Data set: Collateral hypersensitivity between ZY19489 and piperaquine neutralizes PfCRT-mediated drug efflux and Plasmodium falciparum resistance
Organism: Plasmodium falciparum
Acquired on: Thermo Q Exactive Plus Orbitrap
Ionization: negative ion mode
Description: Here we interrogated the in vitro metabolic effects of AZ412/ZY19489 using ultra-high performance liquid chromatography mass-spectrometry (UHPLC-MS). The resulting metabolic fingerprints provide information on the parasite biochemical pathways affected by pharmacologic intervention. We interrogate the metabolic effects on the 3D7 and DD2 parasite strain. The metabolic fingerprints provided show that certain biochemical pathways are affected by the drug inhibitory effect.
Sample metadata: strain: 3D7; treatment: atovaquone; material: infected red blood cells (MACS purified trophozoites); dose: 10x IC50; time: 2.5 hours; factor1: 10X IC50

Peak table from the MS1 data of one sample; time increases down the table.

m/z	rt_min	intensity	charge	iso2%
175.042	8.78	1.7e5	-	-
151.023	8.78	1.4e5	-	-
122.033	8.79	7.6e4	-	-
262.167	8.85	5.2e4	-	-
177.022	8.91	7.6e4	-	-
165.039	8.94	6.9e4	-	-
184.002	8.96	1.1e5	-	-
223.021	9.02	1.9e5	-	-
112.986	9.02	1.2e5	-	-
179.015	9.06	5.2e4	-	-
130.051	9.07	6.0e4	-	-
165.039	9.08	7.1e4	-	-
147.047	9.09	6.4e4	-	-
160.936	9.11	1.5e5	-	-
105.017	9.12	2.3e5	-	-
100.041	9.18	9.6e4	-	-
143.992	9.29	3.4e5	-	-
243.900	9.29	1.4e5	-	-
245.895	9.29	5.6e4	-	-
124.984	9.30	2.4e5	-	-
161.914	9.31	5.8e4	-	-
219.978	9.32	5.6e4	-	-
322.045	9.34	9.0e4	-	-
134.048	9.39	1.5e5	-	-
306.193	9.39	8.3e4	-	-
204.125	9.45	1.1e5	-	-
280.177	9.45	1.1e5	-	-
140.109	9.45	9.3e4	-	-
133.032	9.45	8.1e4	-	-
259.023	9.47	6.9e4	-	-
85.029	9.47	5.8e4	-	-
217.003	9.48	5.2e5	-	-
322.188	9.50	8.7e4	-	-
147.047	9.50	7.0e4	-	-
217.004	9.56	3.9e5	-	-
173.046	9.58	5.9e4	-	-
218.140	9.63	5.6e5	-	-
217.004	9.63	3.8e5	-	-
255.234	9.69	4.5e5	-	-
226.146	9.71	4.4e5	-	-
